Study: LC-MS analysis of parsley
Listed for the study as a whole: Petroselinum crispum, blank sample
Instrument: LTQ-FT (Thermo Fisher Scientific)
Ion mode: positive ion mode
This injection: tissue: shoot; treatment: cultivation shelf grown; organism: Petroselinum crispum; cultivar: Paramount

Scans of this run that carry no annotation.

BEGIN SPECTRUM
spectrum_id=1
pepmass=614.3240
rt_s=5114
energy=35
#mass|rel. int.
311.2934|13
345.0538|17
415.3389|15
430.0439|11
431.3638|11
497.4002|12
543.4397|14
555.2794|15
559.6120|14
571.3221|19
572.5997|13
581.4920|19
595.4696|100
596.4865|40
END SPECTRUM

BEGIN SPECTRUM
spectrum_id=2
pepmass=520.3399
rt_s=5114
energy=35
#mass|rel. int.
184.0024|32
474.9548|3
502.4147|100
END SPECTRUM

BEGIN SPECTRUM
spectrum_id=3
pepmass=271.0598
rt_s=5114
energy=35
#mass|rel. int.
133.0164|11
153.0389|54
154.8806|7
163.1378|9
197.0250|10
203.0516|98
211.0633|20
215.2104|14
225.1344|28
227.0778|11
229.1169|19
229.9021|10
243.1788|18
253.2403|100
END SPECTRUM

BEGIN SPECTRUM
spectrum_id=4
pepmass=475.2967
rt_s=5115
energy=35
#mass|rel. int.
303.2301|3
363.1196|41
419.1513|100
457.2719|13
END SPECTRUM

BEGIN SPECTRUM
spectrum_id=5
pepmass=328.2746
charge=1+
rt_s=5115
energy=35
#mass|rel. int.
111.0874|4
143.0357|3
213.1651|3
214.1347|4
228.1356|4
249.2153|4
250.2244|6
269.2253|5
282.3226|6
291.3119|3
292.2580|3
299.3669|3
309.2392|22
310.2443|100
END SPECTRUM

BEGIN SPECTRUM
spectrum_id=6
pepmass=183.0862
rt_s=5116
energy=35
#mass|rel. int.
68.9118|4
111.0445|4
122.9913|5
129.0237|11
137.0723|3
141.9309|12
146.9395|64
155.1256|4
164.9949|100
END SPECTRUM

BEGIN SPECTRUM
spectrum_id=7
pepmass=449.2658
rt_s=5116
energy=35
#mass|rel. int.
168.9869|12
186.8876|4
245.2822|8
263.2979|7
281.1615|4
337.2878|100
351.2743|4
389.2900|4
390.7427|4
391.4776|6
413.3249|7
421.3401|7
426.0279|4
431.2664|52
END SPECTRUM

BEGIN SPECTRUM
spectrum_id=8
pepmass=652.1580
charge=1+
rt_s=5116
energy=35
#mass|rel. int.
271.0748|100
272.1346|17
403.2804|3
433.1591|4
519.1463|62
520.2352|17
565.2974|5
633.5170|7
END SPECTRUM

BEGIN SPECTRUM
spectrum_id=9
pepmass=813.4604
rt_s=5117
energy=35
#mass|rel. int.
405.2499|45
419.8084|52
519.9369|30
521.4227|30
651.5474|38
665.1093|30
671.1904|32
750.0538|30
754.8757|41
755.7905|36
766.7958|82
767.5350|28
795.4231|100
796.8987|48
END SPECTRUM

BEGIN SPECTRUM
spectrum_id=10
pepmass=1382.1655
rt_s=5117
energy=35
#mass|rel. int.
1336.0442|44
1340.2905|100
1348.9014|33
END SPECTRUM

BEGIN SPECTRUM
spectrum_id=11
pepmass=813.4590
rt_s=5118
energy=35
#mass|rel. int.
385.4114|26
531.2114|18
567.5023|17
587.2949|19
598.7125|19
709.7108|18
713.6480|18
730.7929|19
739.7038|18
753.9445|21
759.7563|27
770.0458|61
795.4431|100
796.1693|30
END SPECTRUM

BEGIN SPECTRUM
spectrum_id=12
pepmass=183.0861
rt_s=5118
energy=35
#mass|rel. int.
111.0143|3
123.0053|4
129.0233|10
137.0271|3
141.8193|11
146.9344|57
154.9682|3
164.9732|100
END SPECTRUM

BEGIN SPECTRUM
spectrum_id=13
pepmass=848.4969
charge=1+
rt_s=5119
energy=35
#mass|rel. int.
489.4942|22
506.3305|9
592.4257|15
622.5677|100
663.6227|9
691.2570|10
756.1732|8
777.8054|9
802.6414|11
803.4603|11
815.3906|15
816.4596|12
829.5161|21
830.5789|13
END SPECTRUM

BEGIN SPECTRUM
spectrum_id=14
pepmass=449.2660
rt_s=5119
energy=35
#mass|rel. int.
169.0079|6
191.0873|5
263.1937|6
337.2546|100
351.3642|3
361.4283|4
385.4307|4
391.2732|4
402.8645|4
405.2874|4
413.0759|11
417.2508|4
421.4316|5
431.2934|55
END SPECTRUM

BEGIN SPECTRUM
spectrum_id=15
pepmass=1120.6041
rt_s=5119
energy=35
#mass|rel. int.
646.0716|14
745.4289|18
806.8493|15
847.7236|18
864.6807|16
916.2998|16
955.6847|31
966.3973|22
1004.7231|25
1039.4631|100
1073.9236|37
1086.4657|15
1102.2073|19
1106.4332|16
END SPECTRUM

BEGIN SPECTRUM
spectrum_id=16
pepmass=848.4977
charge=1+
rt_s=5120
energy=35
#mass|rel. int.
489.5053|18
523.4510|20
533.3465|14
592.1426|14
622.4931|100
633.1629|21
644.8037|14
686.9226|20
785.8577|14
810.1666|18
812.7678|24
815.1172|22
829.5203|43
830.5611|73
END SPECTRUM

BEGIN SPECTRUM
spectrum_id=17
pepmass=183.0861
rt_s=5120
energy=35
#mass|rel. int.
68.9829|3
110.9386|3
123.0745|5
128.9270|11
141.9853|10
147.0446|58
164.9671|100
END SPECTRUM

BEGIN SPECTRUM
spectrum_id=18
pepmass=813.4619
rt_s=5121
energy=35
#mass|rel. int.
459.0894|59
519.1736|31
521.4586|38
533.4531|44
544.4482|29
591.1802|32
599.1960|27
633.3460|32
646.6888|30
679.3211|48
699.4323|28
776.9520|38
794.8583|57
795.5121|100
END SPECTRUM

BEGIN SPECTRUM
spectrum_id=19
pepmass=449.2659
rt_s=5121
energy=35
#mass|rel. int.
168.9845|9
191.0982|4
279.2963|5
287.2284|5
337.3536|100
351.3455|5
389.3110|9
391.4521|7
403.2119|5
408.2045|6
429.7093|4
430.4797|21
431.2875|67
432.4024|4
END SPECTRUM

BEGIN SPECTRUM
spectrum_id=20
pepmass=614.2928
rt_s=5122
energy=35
#mass|rel. int.
327.0764|17
418.3879|15
460.2476|19
467.8846|15
479.3522|12
565.2242|18
567.4670|33
568.6098|17
569.4511|13
577.3775|26
578.4737|23
581.4938|41
595.4140|100
596.4754|72
END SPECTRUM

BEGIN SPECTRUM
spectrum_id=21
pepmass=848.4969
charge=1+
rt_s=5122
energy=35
#mass|rel. int.
454.0147|17
471.5240|19
489.4821|18
523.0045|22
591.9971|20
622.7151|100
633.6223|32
717.0069|37
719.4097|17
794.2941|17
801.4909|18
816.5038|25
829.6501|52
830.4730|72
END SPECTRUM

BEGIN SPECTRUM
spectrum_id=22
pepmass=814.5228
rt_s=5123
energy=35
#mass|rel. int.
477.4254|31
523.1334|47
563.5726|38
622.2564|42
652.4706|51
664.1588|40
687.4495|45
711.7194|34
714.5205|29
770.5152|40
783.7433|37
790.9268|51
796.3788|100
797.0377|41
END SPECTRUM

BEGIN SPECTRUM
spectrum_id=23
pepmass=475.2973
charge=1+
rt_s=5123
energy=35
#mass|rel. int.
363.2322|34
383.4377|4
419.2244|100
429.0991|4
447.3512|4
457.4109|13
END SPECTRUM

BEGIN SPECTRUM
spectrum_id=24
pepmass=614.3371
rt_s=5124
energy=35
#mass|rel. int.
427.3073|24
435.2885|35
440.4498|17
451.9248|24
467.5436|24
491.5336|24
524.1843|19
529.6703|17
555.5084|18
579.0103|29
591.4869|16
595.4803|100
596.5075|99
597.3447|44
END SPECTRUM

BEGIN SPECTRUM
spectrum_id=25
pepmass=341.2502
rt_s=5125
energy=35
#mass|rel. int.
121.0641|6
135.0979|7
149.1325|4
173.0716|3
231.1434|5
243.1482|4
245.1530|3
247.1865|7
299.1783|3
305.3087|3
323.2383|100
END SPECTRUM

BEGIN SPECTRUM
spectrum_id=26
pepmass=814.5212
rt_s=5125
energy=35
#mass|rel. int.
327.1559|14
533.6165|37
576.3651|21
585.0685|15
596.4006|18
634.5444|28
641.7619|48
673.0644|56
716.0373|21
729.4835|16
761.5417|15
768.1942|58
795.5629|24
796.4847|100
END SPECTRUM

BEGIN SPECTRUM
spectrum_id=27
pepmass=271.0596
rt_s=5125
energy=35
#mass|rel. int.
118.9944|11
144.8926|12
147.1510|14
153.0315|56
153.9523|13
203.1064|73
211.1166|21
213.0942|15
215.1516|26
225.1676|36
229.0463|36
243.2687|39
252.2485|31
253.1950|100
END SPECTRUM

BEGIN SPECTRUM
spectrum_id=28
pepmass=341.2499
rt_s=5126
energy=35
#mass|rel. int.
121.0661|5
135.0181|7
231.1745|7
245.2153|3
299.2609|4
305.1858|4
323.2281|100
END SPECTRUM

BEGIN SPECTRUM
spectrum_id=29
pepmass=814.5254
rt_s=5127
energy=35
#mass|rel. int.
428.6526|39
505.2094|81
533.3509|47
548.5701|34
609.3212|34
612.5811|32
622.5325|33
653.8425|43
687.0706|31
734.5536|37
782.6555|94
795.9049|56
796.9150|100
797.6664|30
END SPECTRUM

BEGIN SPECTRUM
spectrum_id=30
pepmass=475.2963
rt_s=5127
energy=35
#mass|rel. int.
271.0333|6
363.2900|40
401.2572|4
419.1170|100
441.2552|3
456.3000|5
457.3359|16
458.1118|4
END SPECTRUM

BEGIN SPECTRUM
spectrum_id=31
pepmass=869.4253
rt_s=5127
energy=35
#mass|rel. int.
405.3205|12
417.2447|9
526.1594|10
591.3182|21
651.6097|8
697.3613|100
727.6970|8
738.7758|10
824.4279|20
825.7484|12
836.2142|9
850.4790|33
851.2987|14
854.0200|13
END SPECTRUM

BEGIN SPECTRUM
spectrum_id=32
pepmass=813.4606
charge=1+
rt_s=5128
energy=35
#mass|rel. int.
233.8581|11
505.4122|24
515.4570|8
521.2923|15
531.3398|8
546.4706|7
583.9006|10
614.4998|12
723.4737|12
728.6663|10
770.4866|22
771.1830|10
782.4159|17
796.0807|100
END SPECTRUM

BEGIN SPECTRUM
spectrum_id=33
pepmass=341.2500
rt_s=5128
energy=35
#mass|rel. int.
121.1010|5
135.0278|8
231.1185|7
245.2355|4
305.2359|5
323.2241|100
END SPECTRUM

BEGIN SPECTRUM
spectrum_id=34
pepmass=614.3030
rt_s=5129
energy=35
#mass|rel. int.
293.1327|20
359.1907|18
435.3973|21
514.3674|24
525.4072|20
551.5436|17
553.2189|27
555.5078|19
568.1021|21
578.0357|27
581.5392|21
595.3871|100
596.4162|80
605.6281|15
END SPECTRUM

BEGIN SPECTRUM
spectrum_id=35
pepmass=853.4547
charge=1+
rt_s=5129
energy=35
#mass|rel. int.
519.4478|5
575.3642|28
681.4485|100
682.5224|8
691.5877|12
835.0803|3
END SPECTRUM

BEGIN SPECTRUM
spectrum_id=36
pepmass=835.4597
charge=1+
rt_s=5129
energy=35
#mass|rel. int.
491.3691|44
492.3671|38
507.2016|66
557.3013|38
585.2617|55
607.5787|43
635.5813|43
717.3658|38
718.3227|54
735.5576|40
775.7007|69
788.6432|46
816.3514|68
817.7415|100
END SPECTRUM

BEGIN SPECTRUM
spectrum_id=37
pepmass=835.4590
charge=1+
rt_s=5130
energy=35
#mass|rel. int.
499.2032|25
507.5395|28
555.4355|25
585.3863|37
608.8411|33
611.5478|29
625.5093|29
635.4567|38
672.5237|27
699.6107|34
774.7712|30
782.0331|26
803.0547|52
817.0961|100
END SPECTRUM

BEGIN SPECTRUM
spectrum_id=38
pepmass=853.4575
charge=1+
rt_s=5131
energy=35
#mass|rel. int.
413.1960|4
519.4745|4
575.3784|28
681.4485|100
682.5300|4
691.5425|10
END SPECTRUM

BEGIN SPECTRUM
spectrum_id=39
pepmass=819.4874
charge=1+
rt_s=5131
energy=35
#mass|rel. int.
351.3109|12
491.4222|100
492.4684|4
569.4473|59
749.4197|4
801.2484|10
END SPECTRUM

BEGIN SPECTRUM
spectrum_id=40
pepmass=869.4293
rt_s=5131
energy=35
#mass|rel. int.
331.8349|22
520.5428|11
534.3099|12
697.4469|100
707.0900|14
715.6849|12
730.4681|17
734.5938|12
739.7077|10
740.6260|13
799.6570|18
846.5506|13
850.5958|49
851.6496|23
END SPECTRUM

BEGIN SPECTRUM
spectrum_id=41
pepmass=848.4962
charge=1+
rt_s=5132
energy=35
#mass|rel. int.
489.4106|36
622.5997|69
623.5392|27
633.4365|29
634.5645|52
651.3383|31
663.3984|35
739.7728|27
789.5864|28
799.8692|23
816.3851|30
830.8105|53
831.5704|100
832.3072|39
END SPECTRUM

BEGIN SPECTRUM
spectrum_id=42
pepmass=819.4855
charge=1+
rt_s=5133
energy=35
#mass|rel. int.
351.2207|8
491.3877|100
492.3655|4
569.4986|55
570.6589|4
657.5356|6
703.3680|3
749.6067|3
END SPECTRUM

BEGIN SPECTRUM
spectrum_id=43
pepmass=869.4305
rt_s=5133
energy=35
#mass|rel. int.
483.5033|14
591.3032|58
680.7873|13
683.5556|15
697.4670|100
720.0176|25
742.9659|47
831.0912|15
833.2444|37
841.0528|21
842.2147|32
844.1359|31
850.5037|65
851.5269|28
END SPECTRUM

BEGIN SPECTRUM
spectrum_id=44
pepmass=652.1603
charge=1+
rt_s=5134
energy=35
#mass|rel. int.
271.0636|100
272.0773|18
433.1518|4
519.1555|63
520.2153|18
565.0997|6
633.4815|9
END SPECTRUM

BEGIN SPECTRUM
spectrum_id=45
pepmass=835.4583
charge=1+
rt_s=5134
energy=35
#mass|rel. int.
393.3163|25
462.2880|24
497.5859|35
498.4637|36
534.9179|43
569.4025|24
660.4938|66
672.5014|24
693.4909|31
694.5667|73
771.3995|29
790.5467|23
817.1175|100
818.0535|52
END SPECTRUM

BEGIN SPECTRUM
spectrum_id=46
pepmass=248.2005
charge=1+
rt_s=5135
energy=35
#mass|rel. int.
104.9841|44
121.9900|100
END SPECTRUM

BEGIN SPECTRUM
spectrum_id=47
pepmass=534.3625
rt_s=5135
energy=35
#mass|rel. int.
293.8567|9
355.2063|26
376.9178|9
426.3422|8
450.4961|11
464.1627|10
475.2452|9
476.3420|8
490.2534|10
499.3887|37
515.2800|13
516.3516|100
517.2390|29
524.9388|12
END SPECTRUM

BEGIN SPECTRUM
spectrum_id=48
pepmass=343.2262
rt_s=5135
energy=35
#mass|rel. int.
134.9972|6
145.0385|12
163.1250|10
165.1234|8
203.2012|7
207.1180|5
209.2009|9
221.1582|50
263.2043|24
269.2084|6
287.3077|12
297.3251|5
324.2428|29
325.2547|100
END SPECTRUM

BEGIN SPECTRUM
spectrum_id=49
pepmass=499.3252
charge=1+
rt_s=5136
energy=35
#mass|rel. int.
263.3175|15
287.2532|9
305.2622|8
317.2687|11
329.3259|9
335.2224|14
337.3734|100
353.3965|17
371.2860|20
407.3814|15
445.4322|37
463.4491|21
480.7642|12
481.4447|65
END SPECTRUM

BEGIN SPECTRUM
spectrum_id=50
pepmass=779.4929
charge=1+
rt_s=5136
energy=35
#mass|rel. int.
281.1564|18
369.2299|23
449.5115|18
467.2922|24
495.4028|23
501.3434|27
577.6395|20
617.4919|37
621.0046|29
653.4240|31
721.8121|29
743.3642|18
747.2496|24
761.4462|100
END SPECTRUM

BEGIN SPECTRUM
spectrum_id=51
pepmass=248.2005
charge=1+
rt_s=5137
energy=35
#mass|rel. int.
104.9825|49
121.9925|100
END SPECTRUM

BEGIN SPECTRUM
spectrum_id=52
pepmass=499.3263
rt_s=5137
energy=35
#mass|rel. int.
245.2520|13
263.2898|16
305.2581|12
317.3569|8
337.3794|100
353.3282|11
371.3471|23
379.3773|7
389.2817|16
407.2894|8
427.2587|10
445.4071|38
463.4784|29
481.3352|61
END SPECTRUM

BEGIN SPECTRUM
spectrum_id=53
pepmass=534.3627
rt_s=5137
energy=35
#mass|rel. int.
337.2150|16
353.7168|14
355.0370|42
364.2330|9
443.1660|9
456.3015|11
459.3137|9
461.3682|11
463.3609|14
499.1693|64
502.0563|9
515.3463|20
516.4310|100
517.2562|43
END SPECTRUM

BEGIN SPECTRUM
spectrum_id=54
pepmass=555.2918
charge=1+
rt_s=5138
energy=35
#mass|rel. int.
355.3646|7
371.3121|13
373.3171|7
381.7242|7
389.4183|9
421.1655|8
425.3726|8
439.2950|9
491.2067|8
509.4178|9
518.3969|7
535.9184|7
536.5369|100
537.5648|77
END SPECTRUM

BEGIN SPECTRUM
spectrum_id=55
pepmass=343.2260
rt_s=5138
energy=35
#mass|rel. int.
135.0310|8
145.0968|12
150.9535|7
163.0928|13
165.1252|8
203.1230|10
209.1507|9
221.1449|64
263.2365|29
269.2299|7
287.3105|13
307.2825|15
324.3209|39
325.2600|100
END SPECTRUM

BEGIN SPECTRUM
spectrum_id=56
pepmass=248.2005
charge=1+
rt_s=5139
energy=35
#mass|rel. int.
104.9823|50
121.9467|100
END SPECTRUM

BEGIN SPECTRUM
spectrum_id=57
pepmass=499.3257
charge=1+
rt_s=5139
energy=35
#mass|rel. int.
245.1129|13
263.2356|14
305.3699|7
337.3629|100
353.2768|16
365.3452|9
371.4010|27
379.4548|9
389.3863|7
407.2928|11
427.3124|9
445.3648|45
463.4848|34
481.2668|59
END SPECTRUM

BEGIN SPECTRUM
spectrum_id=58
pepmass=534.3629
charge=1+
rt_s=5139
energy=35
#mass|rel. int.
245.0823|13
263.0685|13
337.3803|14
355.2067|48
363.4169|11
364.8832|9
377.2701|11
391.1761|10
473.5218|19
475.3763|18
499.2103|100
515.4249|29
516.4211|77
517.4238|29
END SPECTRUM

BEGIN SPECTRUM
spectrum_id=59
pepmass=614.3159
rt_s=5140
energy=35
#mass|rel. int.
441.2168|19
463.7407|24
469.0903|17
499.8947|16
525.3647|27
533.6514|17
545.5546|19
546.6126|30
556.4570|17
567.0753|53
568.3189|50
595.4262|100
596.3388|91
597.2263|20
END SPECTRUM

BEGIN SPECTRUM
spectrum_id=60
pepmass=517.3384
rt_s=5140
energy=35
#mass|rel. int.
267.1460|4
329.3198|5
331.3872|5
351.1490|4
405.3906|23
417.8054|4
425.3968|17
433.4047|5
443.4535|12
447.4440|6
471.5645|4
473.4393|4
481.3375|13
499.3644|100
END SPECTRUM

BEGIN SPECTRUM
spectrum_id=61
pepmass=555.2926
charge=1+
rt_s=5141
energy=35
#mass|rel. int.
341.3167|7
357.3738|8
371.2645|9
378.7062|12
387.2220|9
389.0786|8
481.9005|10
511.3367|9
518.3862|13
519.4328|11
523.4101|8
525.4229|9
536.5107|100
537.5588|50
END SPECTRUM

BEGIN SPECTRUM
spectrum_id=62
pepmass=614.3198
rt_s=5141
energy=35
#mass|rel. int.
448.8896|17
456.2910|17
479.1860|18
545.5120|40
546.5295|17
552.1807|18
555.5734|18
567.3996|29
568.3560|45
569.4718|27
573.0305|28
577.4319|21
595.3835|100
596.5052|98
END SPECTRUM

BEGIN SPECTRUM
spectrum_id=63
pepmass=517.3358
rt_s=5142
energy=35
#mass|rel. int.
191.0756|4
331.3288|7
337.3351|5
387.3190|6
405.3493|23
407.4077|7
425.4464|14
443.4941|6
461.3665|7
481.3488|10
487.3088|5
499.3212|100
500.3135|5
508.0289|6
END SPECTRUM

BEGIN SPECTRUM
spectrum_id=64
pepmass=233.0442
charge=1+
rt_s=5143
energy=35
#mass|rel. int.
172.9853|100
189.0388|4
205.0860|15
217.9947|83
END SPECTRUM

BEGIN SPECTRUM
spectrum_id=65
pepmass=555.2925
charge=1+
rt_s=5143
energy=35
#mass|rel. int.
265.2274|3
355.4301|5
357.1486|4
371.4399|4
389.2769|7
481.2653|4
481.9472|9
495.1652|6
509.4550|4
518.4660|12
520.3162|3
536.6122|100
537.6114|39
538.4487|4
END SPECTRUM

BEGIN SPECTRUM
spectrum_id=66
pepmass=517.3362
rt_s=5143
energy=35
#mass|rel. int.
232.9749|7
289.2631|7
293.1460|7
331.3849|10
405.3181|23
407.2628|11
419.4456|7
425.3426|17
443.5400|18
473.4182|8
481.2946|14
483.4040|9
498.8589|35
499.4594|100
END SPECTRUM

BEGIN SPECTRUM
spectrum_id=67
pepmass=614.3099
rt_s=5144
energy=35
#mass|rel. int.
277.0942|15
411.2579|13
427.4283|16
435.4622|18
441.5187|15
457.6813|14
545.5078|100
546.6379|26
567.1998|32
568.1385|27
570.4687|15
584.8537|13
595.4171|65
596.6026|89
END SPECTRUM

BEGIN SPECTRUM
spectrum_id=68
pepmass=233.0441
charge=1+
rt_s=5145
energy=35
#mass|rel. int.
172.9631|100
189.1070|5
205.0237|17
217.9707|87
END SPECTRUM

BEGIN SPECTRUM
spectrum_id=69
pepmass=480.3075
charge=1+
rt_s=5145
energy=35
#mass|rel. int.
339.3645|73
419.2738|7
462.1919|100
END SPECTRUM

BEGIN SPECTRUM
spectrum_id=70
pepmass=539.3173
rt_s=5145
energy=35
#mass|rel. int.
203.0867|54
259.0507|33
343.3821|24
377.3916|37
398.9169|21
454.0168|30
479.4445|37
493.5876|28
495.4661|20
503.3732|21
505.2288|21
520.5081|27
521.4641|100
522.4832|24
END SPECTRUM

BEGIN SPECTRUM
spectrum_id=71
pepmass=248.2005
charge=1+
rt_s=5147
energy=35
#mass|rel. int.
104.9969|48
106.0901|11
122.0184|100
123.0284|23
END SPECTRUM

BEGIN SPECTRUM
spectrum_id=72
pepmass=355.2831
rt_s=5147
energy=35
#mass|rel. int.
149.1904|7
179.1258|4
189.1665|4
245.1645|32
257.0702|4
263.1996|64
265.2702|8
267.0331|10
281.1618|8
314.0954|14
319.2341|5
327.3798|5
331.1365|4
337.3003|100
END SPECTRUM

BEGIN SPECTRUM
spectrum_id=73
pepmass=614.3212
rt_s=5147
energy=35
#mass|rel. int.
197.2451|12
461.4023|9
483.4412|10
490.3455|9
526.3489|9
544.3741|21
545.4637|100
546.4537|47
547.6078|9
555.7830|10
568.3199|15
573.0488|18
595.4075|66
596.3903|41
END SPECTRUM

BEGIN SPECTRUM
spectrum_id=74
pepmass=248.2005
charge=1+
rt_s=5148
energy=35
#mass|rel. int.
104.9766|46
106.0778|10
122.0119|100
123.0197|22
END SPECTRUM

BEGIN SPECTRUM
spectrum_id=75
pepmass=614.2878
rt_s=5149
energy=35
#mass|rel. int.
311.2548|11
464.2178|37
539.5440|13
544.2223|27
545.4329|100
546.5521|33
567.4383|12
568.5009|12
573.1293|11
576.5898|8
577.9133|10
579.5187|8
595.3426|41
596.3318|22
END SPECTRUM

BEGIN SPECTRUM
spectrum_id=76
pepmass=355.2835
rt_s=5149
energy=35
#mass|rel. int.
149.0788|7
163.0609|4
189.0993|5
245.2722|34
263.3271|69
265.2517|8
267.0438|8
281.0660|8
313.2703|10
313.9010|23
319.3810|4
331.2142|5
332.1212|5
337.3719|100
END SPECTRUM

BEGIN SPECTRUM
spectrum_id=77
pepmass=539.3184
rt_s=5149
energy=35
#mass|rel. int.
202.9775|80
259.1087|92
357.3984|31
373.2701|22
375.3269|28
377.3593|57
389.2220|46
460.2864|22
465.0969|27
469.1208|27
493.7545|23
520.4473|71
521.4111|100
522.3325|44
END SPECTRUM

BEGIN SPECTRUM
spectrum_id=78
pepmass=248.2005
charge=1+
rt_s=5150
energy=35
#mass|rel. int.
104.9961|49
106.0178|11
121.9937|100
123.0205|26
END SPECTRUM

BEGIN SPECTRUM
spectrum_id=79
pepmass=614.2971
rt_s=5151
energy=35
#mass|rel. int.
368.6745|6
464.4061|24
470.1417|7
473.0609|7
493.5859|6
544.4297|16
545.4518|100
546.4350|37
567.4154|20
568.3273|11
572.9677|7
577.6717|9
595.5425|29
596.4673|27
END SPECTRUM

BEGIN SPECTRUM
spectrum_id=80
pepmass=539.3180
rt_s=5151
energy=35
#mass|rel. int.
184.9541|16
203.0742|29
259.0257|42
282.8059|20
355.1120|25
356.2751|18
371.2443|12
373.2938|14
395.2596|11
479.2333|18
503.5152|14
504.5706|14
520.5075|19
521.3668|100
END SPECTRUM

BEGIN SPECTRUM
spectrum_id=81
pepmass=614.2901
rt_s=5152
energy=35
#mass|rel. int.
395.9396|10
404.1337|11
430.3698|9
464.2629|23
470.8966|9
544.4678|39
545.4468|100
546.4249|29
567.2314|16
572.9658|16
578.8811|17
595.5684|38
596.4929|27
597.2697|12
END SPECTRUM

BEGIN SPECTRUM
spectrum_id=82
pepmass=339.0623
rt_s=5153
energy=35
#mass|rel. int.
123.1044|11
135.0998|13
149.1289|22
175.1180|9
187.1932|9
246.2365|9
264.2276|18
295.2767|14
297.2152|10
298.1937|11
303.3665|25
311.1317|17
320.2813|75
321.3505|100
END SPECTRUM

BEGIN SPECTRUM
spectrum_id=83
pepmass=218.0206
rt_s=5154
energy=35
#mass|rel. int.
161.9910|17
189.9644|100
END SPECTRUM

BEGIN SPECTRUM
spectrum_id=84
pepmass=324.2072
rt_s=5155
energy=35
#mass|rel. int.
212.1424|4
268.1582|100
END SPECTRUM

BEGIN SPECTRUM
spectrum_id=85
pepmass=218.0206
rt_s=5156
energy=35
#mass|rel. int.
161.9461|20
189.9818|100
END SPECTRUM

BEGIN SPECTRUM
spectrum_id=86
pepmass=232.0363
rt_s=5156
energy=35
#mass|rel. int.
173.0603|9
216.9728|100
218.0774|17
END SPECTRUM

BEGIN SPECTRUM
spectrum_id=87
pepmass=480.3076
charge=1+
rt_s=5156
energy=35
#mass|rel. int.
317.2986|6
339.3056|63
340.3025|55
419.1821|5
420.2523|6
421.3275|5
437.2772|4
445.3878|3
462.2088|69
463.2908|100
END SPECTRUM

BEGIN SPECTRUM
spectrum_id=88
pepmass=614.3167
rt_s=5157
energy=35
#mass|rel. int.
407.0908|9
430.2917|10
464.2639|7
544.4377|32
545.4211|100
546.4645|44
568.2617|8
569.4162|6
572.9155|12
577.6983|6
579.5339|29
585.4809|8
595.3574|47
596.4208|32
END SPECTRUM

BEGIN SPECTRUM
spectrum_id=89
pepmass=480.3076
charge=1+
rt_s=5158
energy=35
#mass|rel. int.
317.3580|6
339.2977|66
340.4207|84
419.4674|4
420.2173|11
421.4537|6
440.4367|3
462.2497|69
463.2155|100
END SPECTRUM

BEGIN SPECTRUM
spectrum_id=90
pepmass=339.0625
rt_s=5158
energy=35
#mass|rel. int.
109.0346|16
135.0333|9
149.0224|15
163.1260|14
203.1645|11
241.2339|10
265.3226|11
295.1382|9
297.3261|23
298.2123|10
303.3434|25
311.3774|13
320.3066|62
321.3410|100
END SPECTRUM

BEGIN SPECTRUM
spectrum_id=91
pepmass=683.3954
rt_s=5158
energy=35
#mass|rel. int.
301.1212|28
303.1477|26
383.2311|44
417.0627|20
423.5176|16
532.3625|18
533.2199|29
551.2686|49
605.1522|25
623.3633|26
632.7452|18
665.0953|100
665.8034|59
666.8849|18
END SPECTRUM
